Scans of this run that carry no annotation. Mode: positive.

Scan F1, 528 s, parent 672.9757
87.0444 ... 18
127.0789 ... 18
157.1246 ... 15
206.1463 ... 14
248.1738 ... 14
264.1880 ... 37
273.2044 ... 20
279.2301 ... 16
299.2601 ... 55
300.2546 ... 21
337.0992 ... 15
357.2838 ... 100
358.2542 ... 14
365.1444 ... 27
552.9732 ... 18
646.9474 ... 15
669.4341 ... 72
669.9280 ... 42
670.4642 ... 28
670.9406 ... 15
670.9777 ... 20
672.9684 ... 77

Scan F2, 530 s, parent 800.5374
81.0295 ... 10
87.0426 ... 14
99.0799 ... 10
101.0957 ... 8
108.0841 ... 7
115.0762 ... 10
117.0922 ... 17
157.1199 ... 10
175.1314 ... 10
215.1439 ... 8
233.1764 ... 9
273.1906 ... 11
302.2057 ... 9
331.2227 ... 8
505.3333 ... 8
563.3766 ... 10
621.4127 ... 7
679.4587 ... 15
778.0287 ... 8
798.0585 ... 13
798.5752 ... 12
800.5382 ... 100

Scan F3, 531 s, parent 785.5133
87.0227 ... 3
87.0435 ... 25
115.0738 ... 4
145.0898 ... 4
175.1320 ... 4
190.9033 ... 3
200.1196 ... 3
203.1274 ... 6
261.1594 ... 4
279.2333 ... 4
319.2072 ... 3
338.1101 ... 3
365.1282 ... 3
417.2491 ... 5
533.3465 ... 3
592.3759 ... 3
734.0035 ... 3
762.5009 ... 5
763.0239 ... 3
783.0314 ... 21
783.5376 ... 27
785.5146 ... 100

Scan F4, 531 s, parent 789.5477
87.0429 ... 19
99.0796 ... 5
101.0964 ... 9
115.0768 ... 9
117.0891 ... 13
175.1322 ... 13
200.1187 ... 6
229.1425 ... 7
258.1596 ... 7
262.1966 ... 6
291.2141 ... 7
417.2494 ... 5
475.2814 ... 8
762.5115 ... 9
763.0164 ... 6
785.5160 ... 63
785.6055 ... 7
786.0168 ... 100
786.4119 ... 5
786.5163 ... 70
787.0219 ... 25
787.5319 ... 7

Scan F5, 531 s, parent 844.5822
81.0311 ... 3
87.0443 ... 2
117.0936 ... 2
175.1330 ... 2
215.1454 ... 3
233.1690 ... 3
273.1860 ... 3
337.0997 ... 3
365.1395 ... 3
389.2588 ... 2
390.2488 ... 2
563.3782 ... 2
795.5524 ... 2
834.0961 ... 3
840.8876 ... 3
841.1389 ... 2
841.2410 ... 3
841.5776 ... 6
841.9085 ... 3
842.0939 ... 11
842.6074 ... 20
844.5830 ... 100

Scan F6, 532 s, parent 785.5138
87.0440 ... 15
88.0478 ... 2
101.0690 ... 1
101.0949 ... 2
117.0895 ... 1
145.0910 ... 2
157.1215 ... 2
175.1321 ... 2
200.1219 ... 4
203.1272 ... 4
229.1468 ... 3
258.1696 ... 2
287.1842 ... 2
337.1046 ... 3
733.4956 ... 2
762.5064 ... 5
763.0104 ... 4
763.5163 ... 2
781.5689 ... 3
783.0394 ... 34
783.5372 ... 23
785.5159 ... 100

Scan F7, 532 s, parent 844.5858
81.0324 ... 2
117.0895 ... 3
175.1325 ... 2
233.1762 ... 2
244.1662 ... 2
331.2212 ... 2
365.1315 ... 4
389.2444 ... 2
447.3000 ... 2
505.3395 ... 3
563.3760 ... 2
564.3755 ... 2
621.4149 ... 2
679.4637 ... 2
737.5074 ... 3
738.5097 ... 2
841.2400 ... 2
841.5830 ... 4
841.9007 ... 2
842.1027 ... 15
842.6058 ... 18
844.5837 ... 100

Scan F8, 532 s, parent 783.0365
81.0302 ... 21
87.0432 ... 52
88.0474 ... 7
145.0876 ... 8
203.1235 ... 14
229.1395 ... 9
261.1734 ... 6
287.1845 ... 5
337.1096 ... 6
471.3043 ... 6
533.3266 ... 7
733.4891 ... 12
734.0027 ... 8
739.5077 ... 9
740.0249 ... 5
762.5070 ... 11
763.0123 ... 18
763.5138 ... 7
765.4902 ... 9
779.5186 ... 5
780.5679 ... 9
783.0353 ... 100

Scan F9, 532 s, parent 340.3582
84.0814 ... 2
105.0335 ... 3
109.0998 ... 3
111.0786 ... 2
163.0749 ... 10
165.0935 ... 2
175.0345 ... 4
190.9005 ... 2
215.0491 ... 2
220.2102 ... 2
225.1156 ... 2
225.1656 ... 2
225.2585 ... 5
229.1946 ... 2
243.2429 ... 2
303.3009 ... 3
323.1943 ... 2
338.0327 ... 5
338.1088 ... 39
338.2869 ... 2
338.3369 ... 8
340.3580 ... 100

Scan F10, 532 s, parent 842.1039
87.0454 ... 24
117.0911 ... 13
175.1318 ... 33
186.1260 ... 16
227.2014 ... 12
233.1749 ... 18
273.1872 ... 25
302.2059 ... 17
331.2090 ... 17
365.1337 ... 20
389.2507 ... 13
447.2982 ... 28
505.3423 ... 25
563.3770 ... 14
621.4203 ... 17
679.4749 ... 25
738.5060 ... 15
795.5536 ... 30
838.5425 ... 21
839.6495 ... 21
840.1348 ... 15
842.1029 ... 100

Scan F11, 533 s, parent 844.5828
115.0770 ... 2
117.0894 ... 3
175.1334 ... 2
215.1443 ... 1
233.1743 ... 1
273.1848 ... 1
331.2159 ... 1
447.2917 ... 2
505.3325 ... 2
506.3525 ... 2
563.3754 ... 1
621.4244 ... 2
679.4641 ... 2
737.5007 ... 2
738.5057 ... 1
833.5919 ... 2
840.9119 ... 1
841.2318 ... 2
841.5910 ... 3
842.1070 ... 18
842.6082 ... 21
844.5829 ... 100

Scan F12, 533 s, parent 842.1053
99.0796 ... 14
117.0919 ... 37
175.1320 ... 24
233.1737 ... 12
313.2011 ... 12
331.2094 ... 8
331.2256 ... 8
389.2479 ... 15
415.8153 ... 10
447.2911 ... 23
505.3352 ... 26
563.3763 ... 19
621.4131 ... 9
622.4213 ... 10
679.4613 ... 15
737.4987 ... 11
795.5502 ... 11
796.5436 ... 9
833.5988 ... 8
840.1349 ... 8
840.5984 ... 8
842.1061 ... 100

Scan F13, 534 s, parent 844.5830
99.0797 ... 1
117.0903 ... 4
175.1325 ... 2
215.1454 ... 2
233.1743 ... 1
244.1678 ... 2
273.1873 ... 1
302.2074 ... 1
331.2242 ... 2
389.2526 ... 2
447.2951 ... 1
505.3377 ... 2
563.3801 ... 3
621.4197 ... 2
679.4583 ... 2
737.5010 ... 2
795.5439 ... 1
833.5938 ... 1
841.5820 ... 2
842.1066 ... 21
842.6086 ... 21
844.5836 ... 100

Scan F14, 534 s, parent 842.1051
81.0306 ... 7
99.0807 ... 7
117.0906 ... 19
175.1302 ... 12
233.1729 ... 10
273.1865 ... 10
331.2110 ... 8
389.2489 ... 13
447.2954 ... 15
505.3328 ... 12
506.3353 ... 7
563.3827 ... 16
621.4129 ... 12
622.4307 ... 7
677.4494 ... 7
679.4587 ... 17
680.4665 ... 7
737.5005 ... 11
795.5381 ... 9
839.6232 ... 8
840.1378 ... 9
842.1062 ... 100

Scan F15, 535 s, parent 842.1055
99.0800 ... 12
115.0748 ... 9
117.0903 ... 28
175.1319 ... 12
233.1756 ... 9
273.1889 ... 9
313.1991 ... 9
389.2482 ... 15
445.2697 ... 8
447.2935 ... 15
503.3189 ... 7
505.3329 ... 19
563.3814 ... 20
621.4195 ... 25
622.4282 ... 11
679.4584 ... 21
680.4628 ... 8
737.5030 ... 16
795.5468 ... 15
833.5850 ... 9
839.6260 ... 14
842.1045 ... 100

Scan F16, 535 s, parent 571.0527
81.0326 ... 6
115.0754 ... 3
117.0903 ... 4
215.1438 ... 6
247.8342 ... 4
264.2677 ... 3
267.1767 ... 7
305.8666 ... 3
310.3067 ... 5
311.3143 ... 5
312.3106 ... 4
337.1036 ... 3
351.2207 ... 3
389.2473 ... 5
438.2962 ... 6
443.2430 ... 3
447.2946 ... 4
467.8058 ... 4
505.3367 ... 4
567.5774 ... 4
569.4485 ... 6
571.0530 ... 100

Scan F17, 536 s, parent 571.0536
81.0311 ... 3
117.0874 ... 4
175.1363 ... 3
186.1222 ... 5
273.1868 ... 3
282.2792 ... 4
283.2861 ... 4
284.2925 ... 3
309.3239 ... 2
311.3155 ... 3
312.3134 ... 3
323.2205 ... 2
331.2109 ... 3
389.2460 ... 3
438.2906 ... 2
447.2892 ... 2
505.3411 ... 3
563.3713 ... 3
567.5609 ... 5
568.5659 ... 2
569.4176 ... 2
571.0552 ... 100

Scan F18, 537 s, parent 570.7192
81.0316 ... 3
81.0696 ... 3
87.0441 ... 3
99.0824 ... 3
115.0701 ... 3
117.0931 ... 4
157.1065 ... 3
175.1259 ... 3
186.1227 ... 5
267.1841 ... 3
283.2818 ... 7
302.2078 ... 3
310.3189 ... 3
311.3165 ... 5
312.3168 ... 4
313.3199 ... 3
371.2512 ... 4
447.3055 ... 3
505.3306 ... 6
567.5782 ... 8
568.5760 ... 4
570.7185 ... 100

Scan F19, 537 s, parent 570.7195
117.0903 ... 6
185.1147 ... 4
215.1456 ... 2
228.8176 ... 5
233.1778 ... 2
244.1583 ... 2
247.8356 ... 3
255.1555 ... 2
267.1763 ... 3
282.2803 ... 5
283.2851 ... 6
284.2843 ... 3
305.8772 ... 2
311.3116 ... 6
331.2007 ... 3
409.2727 ... 3
447.2987 ... 4
505.3355 ... 4
563.3759 ... 5
567.5728 ... 11
568.5783 ... 2
570.7197 ... 100

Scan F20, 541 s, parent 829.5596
87.0431 ... 15
99.0796 ... 12
101.0951 ... 11
115.0745 ... 13
117.0900 ... 27
175.1329 ... 25
215.1452 ... 13
233.1747 ... 14
244.1655 ... 20
273.1878 ... 20
302.2063 ... 14
447.2927 ... 18
505.3386 ... 17
563.3821 ... 16
621.4219 ... 15
737.4998 ... 15
795.5435 ... 18
806.5551 ... 14
807.0587 ... 13
827.0858 ... 22
827.5840 ... 26
829.5591 ... 100

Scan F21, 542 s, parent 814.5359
81.0307 ... 2
87.0423 ... 18
99.0812 ... 2
145.0887 ... 4
200.1225 ... 3
203.1269 ... 4
229.1400 ... 2
258.1631 ... 3
316.2104 ... 2
337.1031 ... 2
365.1405 ... 3
762.5222 ... 2
791.5351 ... 11
792.0280 ... 9
792.5366 ... 3
793.0401 ... 3
810.5779 ... 2
811.5814 ... 3
812.0582 ... 27
812.4375 ... 2
812.5613 ... 28
814.5366 ... 100

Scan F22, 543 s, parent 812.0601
81.0303 ... 10
87.0441 ... 60
99.0787 ... 10
117.0900 ... 13
175.1321 ... 11
200.1261 ... 7
203.1269 ... 6
233.1792 ... 11
258.1684 ... 6
261.1751 ... 7
287.1887 ... 7
341.1928 ... 6
365.1354 ... 6
445.2807 ... 6
768.5276 ... 7
791.5331 ... 32
792.0381 ... 25
792.5394 ... 20
793.0443 ... 6
809.5766 ... 20
810.0860 ... 25
812.0579 ... 100

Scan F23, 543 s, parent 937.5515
225.0661 ... 3
251.1250 ... 6
277.0411 ... 3
303.1838 ... 3
337.0986 ... 6
367.2012 ... 3
395.0571 ... 4
594.7666 ... 3
621.2089 ... 3
689.3597 ... 3
735.4355 ... 4
765.5798 ... 4
773.5760 ... 3
779.4333 ... 4
807.4262 ... 9
829.5485 ... 3
837.6913 ... 3
881.4857 ... 5
882.4778 ... 4
933.7142 ... 3
935.5350 ... 27
937.5488 ... 100

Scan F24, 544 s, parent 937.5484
117.0894 ... 3
165.1147 ... 3
251.0700 ... 4
265.1449 ... 4
365.1218 ... 3
365.2070 ... 3
395.0302 ... 5
633.2782 ... 3
728.8657 ... 3
751.3521 ... 5
752.3432 ... 3
766.5612 ... 3
807.4152 ... 5
808.4163 ... 4
830.0640 ... 3
880.2613 ... 3
881.2933 ... 3
881.4887 ... 11
930.6793 ... 3
935.4334 ... 3
935.5379 ... 24
937.5502 ... 100

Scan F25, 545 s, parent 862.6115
99.0792 ... 16
101.0955 ... 32
115.0747 ... 24
117.0902 ... 100
157.1044 ... 14
157.1224 ... 19
175.1324 ... 69
186.1241 ... 31
215.1467 ... 46
233.1728 ... 45
244.1653 ... 29
273.1868 ... 60
291.2177 ... 16
302.2091 ... 29
331.2239 ... 23
389.2471 ... 16
447.2956 ... 27
505.3305 ... 19
621.4210 ... 16
679.4595 ... 31
737.5046 ... 32
795.5427 ... 17

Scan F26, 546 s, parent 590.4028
81.0306 ... 6
175.1341 ... 4
186.1229 ... 3
215.1442 ... 7
228.8141 ... 5
233.1774 ... 3
244.1646 ... 5
247.8317 ... 6
267.1727 ... 2
305.8733 ... 4
310.3129 ... 3
325.2163 ... 3
331.2386 ... 2
389.2483 ... 6
409.2659 ... 3
447.2912 ... 5
563.3814 ... 4
582.4318 ... 2
587.5472 ... 67
588.4104 ... 4
588.5569 ... 29
590.3991 ... 100

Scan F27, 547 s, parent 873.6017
117.0904 ... 2
459.2171 ... 7
460.2254 ... 6
461.2328 ... 4
505.2232 ... 3
505.3352 ... 2
519.2399 ... 3
520.2408 ... 2
533.2552 ... 33
534.2585 ... 13
535.2606 ... 2
592.2677 ... 17
593.2753 ... 49
594.2792 ... 18
595.2831 ... 4
621.4167 ... 2
679.4654 ... 2
737.5035 ... 2
870.5673 ... 11
871.1283 ... 14
871.5739 ... 100
873.6008 ... 88

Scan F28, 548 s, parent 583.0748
81.0299 ... 72
99.0799 ... 33
115.0769 ... 29
117.0897 ... 100
175.1346 ... 43
186.1238 ... 64
215.1502 ... 33
228.8145 ... 29
233.1751 ... 31
244.1644 ... 26
247.8330 ... 47
248.1626 ... 28
267.1764 ... 69
273.1960 ... 49
380.2454 ... 37
380.7494 ... 29
389.2519 ... 50
390.2524 ... 25
409.2651 ... 54
410.2755 ... 31
438.2886 ... 38
447.2919 ... 50

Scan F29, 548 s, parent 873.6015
447.2160 ... 2
447.2944 ... 2
459.2174 ... 6
460.2241 ... 7
461.2311 ... 5
505.2250 ... 3
505.3349 ... 2
519.2395 ... 2
533.2540 ... 28
534.2581 ... 12
535.2642 ... 2
563.3782 ... 2
592.2671 ... 17
593.2756 ... 47
594.2791 ... 18
595.2831 ... 4
621.4210 ... 2
679.4600 ... 2
870.5666 ... 11
871.1266 ... 14
871.5741 ... 94
873.6019 ... 100

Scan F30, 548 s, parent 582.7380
81.0308 ... 54
87.0428 ... 38
99.0796 ... 30
115.0755 ... 51
117.0921 ... 100
186.1263 ... 25
215.1445 ... 29
228.8176 ... 38
244.1673 ... 43
247.8303 ... 62
267.1806 ... 25
273.1881 ... 31
331.2310 ... 41
351.2272 ... 40
380.2408 ... 30
389.2441 ... 31
409.7840 ... 26
438.2896 ... 39
447.2919 ... 56
467.3177 ... 29
505.3278 ... 60
563.3749 ... 35

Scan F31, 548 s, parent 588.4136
81.0302 ... 51
99.0777 ... 56
117.0928 ... 100
175.1368 ... 40
186.1237 ... 41
215.1474 ... 32
233.1758 ... 41
244.1651 ... 35
247.8304 ... 97
267.1754 ... 95
306.2100 ... 31
331.2125 ... 33
351.7244 ... 29
389.2529 ... 76
390.2541 ... 30
409.2663 ... 39
429.2873 ... 29
447.2898 ... 94
505.3422 ... 38
563.3779 ... 54

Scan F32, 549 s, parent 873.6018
447.2937 ... 2
459.2172 ... 6
460.2260 ... 6
461.2314 ... 5
505.2215 ... 3
505.3350 ... 2
519.2374 ... 2
533.2545 ... 26
534.2586 ... 10
535.2592 ... 2
563.3746 ... 2
592.2682 ... 13
593.2752 ... 38
594.2783 ... 15
595.2824 ... 3
621.4205 ... 2
679.4593 ... 3
795.5430 ... 2
870.5642 ... 12
871.1252 ... 14
871.5735 ... 85
873.6013 ... 100

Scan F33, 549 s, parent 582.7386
81.0295 ... 51
99.0784 ... 31
117.0902 ... 76
175.1331 ... 59
186.1251 ... 93
215.1454 ... 84
228.8190 ... 34
233.1759 ... 32
244.1651 ... 40
247.8299 ... 100
267.1786 ... 47
273.1876 ... 55
302.2081 ... 42
351.2291 ... 61
371.2458 ... 40
380.2468 ... 70
389.2486 ... 48
409.2628 ... 76
447.2967 ... 84
496.3311 ... 31
505.3335 ... 55
563.3790 ... 31

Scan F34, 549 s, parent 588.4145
81.0310 ... 45
99.0800 ... 34
117.0914 ... 57
157.1010 ... 43
186.1264 ... 54
215.1490 ... 55
244.1623 ... 74
247.8313 ... 52
248.1660 ... 34
302.2065 ... 41
325.2188 ... 41
331.2202 ... 36
351.7330 ... 32
389.2554 ... 36
409.2703 ... 50
438.2903 ... 38
447.2993 ... 55
448.3023 ... 38
467.2980 ... 46
505.3375 ... 100
506.3392 ... 40
563.3733 ... 61

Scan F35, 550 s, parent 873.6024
175.1330 ... 2
447.2181 ... 2
459.2194 ... 6
460.2242 ... 5
461.2328 ... 5
505.2242 ... 4
505.3346 ... 2
519.2388 ... 3
533.2545 ... 27
534.2573 ... 11
563.3766 ... 2
592.2682 ... 13
593.2753 ... 39
594.2778 ... 16
595.2833 ... 3
621.4193 ... 3
679.4611 ... 2
737.5021 ... 3
870.5678 ... 11
871.1274 ... 16
871.5749 ... 85
873.6024 ... 100

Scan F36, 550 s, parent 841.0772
87.0432 ... 62
117.0885 ... 27
145.0866 ... 10
175.1295 ... 17
198.0861 ... 7
203.1283 ... 18
204.1563 ... 10
233.1748 ... 10
261.1750 ... 8
287.1770 ... 8
414.7931 ... 7
791.5318 ... 11
820.5539 ... 37
821.0535 ... 46
821.5544 ... 9
822.5663 ... 12
823.0663 ... 7
837.5792 ... 9
838.6126 ... 17
839.1121 ... 15
839.2509 ... 8
841.0833 ... 100

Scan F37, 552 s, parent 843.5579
87.0431 ... 12
99.0793 ... 2
101.0968 ... 4
117.0916 ... 2
203.1303 ... 3
215.1463 ... 2
258.1610 ... 2
319.2068 ... 2
820.5502 ... 8
821.0492 ... 4
821.5632 ... 3
822.0474 ... 2
839.5914 ... 2
839.9100 ... 2
840.6021 ... 2
840.9045 ... 2
841.0809 ... 29
841.2327 ... 3
841.5808 ... 39
841.9066 ... 3
842.0152 ... 2
843.5594 ... 100

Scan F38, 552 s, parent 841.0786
87.0435 ... 76
99.0810 ... 10
117.0921 ... 12
175.1354 ... 9
203.1270 ... 13
233.1792 ... 8
261.1743 ... 11
271.1518 ... 9
337.0970 ... 11
475.2795 ... 10
763.0121 ... 9
791.5292 ... 15
792.0406 ... 9
797.5497 ... 8
820.5552 ... 21
821.0543 ... 35
821.5638 ... 17
823.5536 ... 8
837.5582 ... 10
838.6042 ... 13
839.1097 ... 12
841.0801 ... 100

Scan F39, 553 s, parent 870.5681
447.2195 ... 5
459.2181 ... 19
460.2256 ... 18
461.2313 ... 8
462.2336 ... 4
492.2506 ... 4
505.2255 ... 7
519.2409 ... 7
520.2438 ... 5
531.2421 ... 5
532.2468 ... 4
533.2552 ... 67
534.2584 ... 23
535.2604 ... 5
591.2603 ... 3
592.2687 ... 38
593.2766 ... 100
594.2803 ... 39
595.2826 ... 6
621.4191 ... 3
679.4630 ... 3
870.5681 ... 27

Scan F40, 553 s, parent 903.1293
87.0428 ... 8
117.0908 ... 4
157.1230 ... 5
233.1778 ... 8
293.2071 ... 4
359.2010 ... 3
389.2777 ... 3
563.3845 ... 3
732.6530 ... 9
733.6536 ... 3
795.5398 ... 5
796.5592 ... 3
853.5812 ... 3
892.6207 ... 3
899.6368 ... 8
900.1453 ... 19
900.4132 ... 3
900.6465 ... 13
900.9052 ... 4
901.1453 ... 10
901.6251 ... 13
903.1265 ... 100

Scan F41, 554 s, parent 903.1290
81.0299 ... 3
87.0433 ... 2
117.0898 ... 4
302.7031 ... 2
447.2905 ... 3
505.3400 ... 3
679.4584 ... 3
680.4725 ... 2
732.6407 ... 5
733.6526 ... 5
735.5011 ... 2
736.5134 ... 2
737.4937 ... 3
853.5857 ... 4
899.1227 ... 2
899.6227 ... 4
900.1508 ... 21
900.6427 ... 18
901.0175 ... 4
901.1503 ... 8
901.6039 ... 13
903.1265 ... 100

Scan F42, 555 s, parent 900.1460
87.0435 ... 41
117.0907 ... 50
157.1233 ... 35
175.1317 ... 58
233.1690 ... 27
255.1593 ... 30
313.2036 ... 27
360.2433 ... 28
447.2906 ... 28
505.3299 ... 33
563.3821 ... 26
621.4240 ... 24
679.4402 ... 33
733.6527 ... 25
734.5257 ... 58
795.5457 ... 25
814.5188 ... 24
815.0371 ... 24
897.6141 ... 24
897.6699 ... 29
898.1589 ... 51
900.1558 ... 100

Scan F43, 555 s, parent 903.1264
117.0917 ... 3
175.1325 ... 2
273.1867 ... 2
389.2563 ... 2
447.2955 ... 3
505.3378 ... 2
563.3738 ... 2
621.4124 ... 4
679.4545 ... 2
732.6519 ... 2
734.5344 ... 6
737.5137 ... 2
853.6003 ... 2
899.6293 ... 3
900.1517 ... 20
900.2991 ... 2
900.6456 ... 24
900.7421 ... 2
901.1502 ... 11
901.2382 ... 2
901.6180 ... 19
903.1282 ... 100

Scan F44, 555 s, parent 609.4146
101.0717 ... 4
117.0895 ... 7
157.0846 ... 4
179.0768 ... 4
186.1244 ... 10
215.1407 ... 6
244.1707 ... 5
247.8335 ... 4
273.1788 ... 6
291.2177 ... 4
329.1882 ... 4
438.2854 ... 5
438.7969 ... 6
445.2734 ... 6
447.2958 ... 6
467.3064 ... 4
495.3335 ... 4
561.3558 ... 4
563.3751 ... 11
606.3958 ... 5
607.4976 ... 6
609.4157 ... 100

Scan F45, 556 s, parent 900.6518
99.0805 ... 18
117.0903 ... 45
175.1341 ... 30
233.1724 ... 27
389.2486 ... 13
447.2941 ... 18
505.3314 ... 19
563.3763 ... 14
621.4194 ... 18
622.4285 ... 9
679.4612 ... 23
732.6526 ... 15
734.5419 ... 22
735.5323 ... 20
737.5125 ... 10
738.5078 ... 10
853.5775 ... 16
891.6299 ... 11
897.6782 ... 25
898.1709 ... 10
899.1447 ... 15
900.6485 ... 100

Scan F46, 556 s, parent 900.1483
87.0432 ... 10
99.0789 ... 8
117.0909 ... 21
175.1333 ... 15
186.1236 ... 8
389.2633 ... 7
447.2930 ... 17
505.3307 ... 15
563.3787 ... 15
621.4167 ... 15
622.4291 ... 8
679.4637 ... 14
735.5278 ... 8
737.5021 ... 14
738.5112 ... 8
795.5347 ... 10
815.0441 ... 9
853.5912 ... 11
854.5791 ... 7
897.5887 ... 10
897.6763 ... 13
900.1434 ... 100

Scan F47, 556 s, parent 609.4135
81.0296 ... 4
99.0781 ... 3
117.0884 ... 5
175.1338 ... 5
186.1239 ... 2
215.1527 ... 3
233.1736 ... 4
244.1752 ... 3
255.1559 ... 2
267.1749 ... 3
273.1828 ... 4
286.8499 ... 2
305.8780 ... 2
447.2994 ... 4
496.3357 ... 2
501.4612 ... 2
505.3343 ... 7
563.3878 ... 5
585.6505 ... 2
603.4112 ... 2
606.4198 ... 3
609.4144 ... 100

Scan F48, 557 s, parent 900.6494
115.0726 ... 8
117.0917 ... 9
157.1238 ... 9
175.1322 ... 21
233.1737 ... 8
291.2174 ... 10
302.2047 ... 9
389.2500 ... 17
447.2903 ... 10
505.3406 ... 23
563.3782 ... 18
621.4243 ... 23
679.4603 ... 14
680.4622 ... 11
737.5035 ... 17
738.4959 ... 7
795.5413 ... 14
796.5441 ... 9
853.5831 ... 9
897.6781 ... 10
899.1424 ... 22
900.6484 ... 100

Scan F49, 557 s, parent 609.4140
99.0813 ... 2
117.0908 ... 10
140.0445 ... 2
176.1296 ... 2
186.1236 ... 3
206.1407 ... 2
215.1455 ... 3
244.1621 ... 2
267.1785 ... 4
273.1856 ... 3
302.2036 ... 2
305.8745 ... 2
371.2427 ... 2
389.2651 ... 2
447.2943 ... 2
467.3080 ... 4
505.3310 ... 2
545.3681 ... 2
554.8733 ... 2
563.3734 ... 6
583.3896 ... 2
609.4117 ... 100

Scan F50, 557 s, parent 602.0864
81.0287 ... 45
99.0788 ... 25
117.0918 ... 100
175.1349 ... 23
186.1216 ... 75
215.1465 ... 30
244.1683 ... 25
247.8312 ... 36
248.1592 ... 25
267.1794 ... 44
273.1904 ... 39
291.2168 ... 22
302.2083 ... 62
319.1895 ... 70
365.1370 ... 45
380.2378 ... 26
389.2580 ... 66
409.2738 ... 46
409.7711 ... 32
438.2881 ... 23
447.2919 ... 38
467.3102 ... 31

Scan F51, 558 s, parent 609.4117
81.0312 ... 4
101.0928 ... 2
117.0899 ... 5
175.1333 ... 3
186.1260 ... 4
215.1462 ... 6
233.1724 ... 4
244.1679 ... 3
247.8279 ... 5
267.8450 ... 3
273.1892 ... 2
286.8659 ... 2
305.8685 ... 2
331.2263 ... 3
371.2399 ... 2
389.2518 ... 2
409.2694 ... 3
438.2924 ... 2
447.2965 ... 4
496.3251 ... 3
563.3776 ... 2
609.4134 ... 100

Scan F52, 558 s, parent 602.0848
99.0801 ... 66
101.0965 ... 42
115.0758 ... 50
117.0904 ... 81
157.1026 ... 45
175.1320 ... 61
186.1257 ... 48
215.1468 ... 54
267.1786 ... 43
273.1874 ... 45
302.7102 ... 52
305.8703 ... 62
313.2001 ... 48
319.1865 ... 51
389.2516 ... 64
409.2561 ... 42
438.7973 ... 61
447.2915 ... 100
496.3290 ... 59
505.3300 ... 69
563.3781 ... 47
599.4725 ... 42

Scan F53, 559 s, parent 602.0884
81.0306 ... 92
99.0801 ... 69
117.0898 ... 79
175.1325 ... 51
186.1232 ... 99
228.8152 ... 33
244.1653 ... 32
247.8308 ... 60
248.1730 ... 31
267.1789 ... 51
273.1875 ... 35
302.2119 ... 32
371.2393 ... 40
389.2523 ... 84
408.2650 ... 45
409.2694 ... 67
429.2833 ... 45
438.2861 ... 46
447.2940 ... 100
505.3369 ... 63
563.3803 ... 42
599.4097 ... 32

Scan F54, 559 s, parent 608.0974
81.0304 ... 57
117.0906 ... 83
157.1044 ... 67
175.1331 ... 54
186.1218 ... 82
215.1430 ... 92
247.8289 ... 77
248.1647 ... 71
267.1769 ... 88
273.1852 ... 48
286.8580 ... 46
302.2114 ... 71
305.8758 ... 67
380.2512 ... 64
389.2581 ... 64
409.2715 ... 53
438.2889 ... 56
447.2885 ... 84
467.3074 ... 50
505.3320 ... 100
563.3762 ... 63
605.4387 ... 51

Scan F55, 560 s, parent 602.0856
81.0310 ... 36
99.0795 ... 60
117.0904 ... 75
175.1323 ... 36
186.1249 ... 75
228.8164 ... 34
233.1806 ... 48
244.1683 ... 48
247.8305 ... 99
248.1666 ... 35
267.1789 ... 51
273.1867 ... 56
287.1953 ... 41
331.2141 ... 34
379.2461 ... 34
389.2532 ... 83
409.2689 ... 47
438.2905 ... 66
447.2951 ... 100
448.3024 ... 43
467.3127 ... 54
505.3384 ... 47

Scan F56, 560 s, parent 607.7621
99.0806 ... 53
117.0899 ... 55
157.1047 ... 42
175.1321 ... 100
186.1250 ... 49
215.1456 ... 59
228.8189 ... 38
244.1675 ... 31
247.8271 ... 69
248.1629 ... 51
267.1761 ... 42
305.8692 ... 37
331.2127 ... 38
389.2547 ... 73
409.2644 ... 34
438.2961 ... 40
438.7891 ... 30
447.2917 ... 78
467.3084 ... 49
505.3349 ... 67
563.3766 ... 40
603.4200 ... 31

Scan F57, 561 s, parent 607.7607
81.0304 ... 79
99.0799 ... 66
117.0901 ... 98
175.1328 ... 59
186.1232 ... 73
215.1443 ... 53
244.1657 ... 77
247.8298 ... 81
267.1773 ... 39
273.1879 ... 67
305.8674 ... 46
325.2175 ... 45
344.8979 ... 36
351.2236 ... 35
380.2468 ... 45
389.2514 ... 65
409.2739 ... 65
438.2851 ... 50
447.2901 ... 100
505.3405 ... 59
525.3510 ... 39
563.3716 ... 62

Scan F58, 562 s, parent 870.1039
87.0434 ... 5
445.2042 ... 4
446.2119 ... 3
447.2181 ... 4
459.2188 ... 19
460.2260 ... 13
461.2345 ... 13
462.2364 ... 5
492.2550 ... 5
505.2281 ... 8
519.2416 ... 9
520.2465 ... 4
531.2401 ... 4
532.2489 ... 5
533.2565 ... 66
534.2584 ... 27
535.2617 ... 5
592.2678 ... 41
593.2761 ... 100
594.2780 ... 31
595.2808 ... 5
870.0991 ... 8

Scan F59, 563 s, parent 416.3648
118.9703 ... 3
122.0747 ... 2
123.0800 ... 3
135.0842 ... 3
138.0621 ... 2
147.1154 ... 2
150.0660 ... 25
150.0994 ... 2
151.0760 ... 82
152.0802 ... 12
164.0829 ... 3
174.1054 ... 2
176.0853 ... 3
177.0876 ... 4
191.1059 ... 29
192.1470 ... 2
205.1149 ... 3
219.1401 ... 3
290.2254 ... 2
306.1265 ... 2
371.3320 ... 2
416.3645 ... 100

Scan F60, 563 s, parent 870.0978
87.0443 ... 3
445.1970 ... 3
459.2189 ... 17
460.2266 ... 15
461.2332 ... 8
462.2356 ... 3
492.2526 ... 3
505.2241 ... 6
506.2298 ... 2
519.2400 ... 5
520.2451 ... 5
531.2466 ... 3
532.2503 ... 5
533.2548 ... 59
534.2591 ... 20
535.2668 ... 3
591.2623 ... 3
592.2700 ... 37
593.2759 ... 100
594.2811 ... 30
595.2811 ... 7
870.1044 ... 6

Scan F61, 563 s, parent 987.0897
329.1925 ... 2
337.1066 ... 1
879.1805 ... 2
901.6161 ... 2
902.1088 ... 3
902.6266 ... 83
902.7645 ... 2
902.8658 ... 1
902.9400 ... 2
903.0390 ... 3
903.1266 ... 100
903.3712 ... 2
903.5111 ... 2
903.6294 ... 59
904.0029 ... 2
904.1282 ... 16
904.5441 ... 2
904.6169 ... 6
905.1241 ... 3
907.5943 ... 2
984.1581 ... 2
984.5833 ... 1

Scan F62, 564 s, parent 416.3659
107.0464 ... 1
121.0731 ... 1
122.0710 ... 3
123.0806 ... 3
135.0799 ... 1
137.0583 ... 2
150.0676 ... 9
151.0760 ... 58
152.0754 ... 6
164.0843 ... 4
176.0866 ... 1
177.0905 ... 5
179.9915 ... 1
191.1041 ... 8
192.1091 ... 3
205.1248 ... 4
220.1489 ... 1
289.2089 ... 1
302.7614 ... 1
355.3589 ... 1
360.3041 ... 1
416.3660 ... 100

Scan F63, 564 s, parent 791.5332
81.0328 ... 8
99.0787 ... 9
157.1212 ... 24
158.1243 ... 7
171.0186 ... 8
187.0394 ... 9
206.1356 ... 6
216.1735 ... 10
227.2027 ... 8
235.1041 ... 7
365.1391 ... 9
429.2898 ... 8
609.5763 ... 14
768.5336 ... 8
769.0295 ... 9
787.5501 ... 9
787.5922 ... 10
788.5383 ... 18
789.0507 ... 21
789.5547 ... 31
789.8936 ... 8
791.5305 ... 100

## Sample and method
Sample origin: Homo sapiens
Acquired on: maXis
Study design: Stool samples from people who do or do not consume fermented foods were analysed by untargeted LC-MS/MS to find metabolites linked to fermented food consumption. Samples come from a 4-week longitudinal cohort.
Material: feces
Project: Danone fermentation study
Keywords: fecal, fermentation, fermented foods
MassIVE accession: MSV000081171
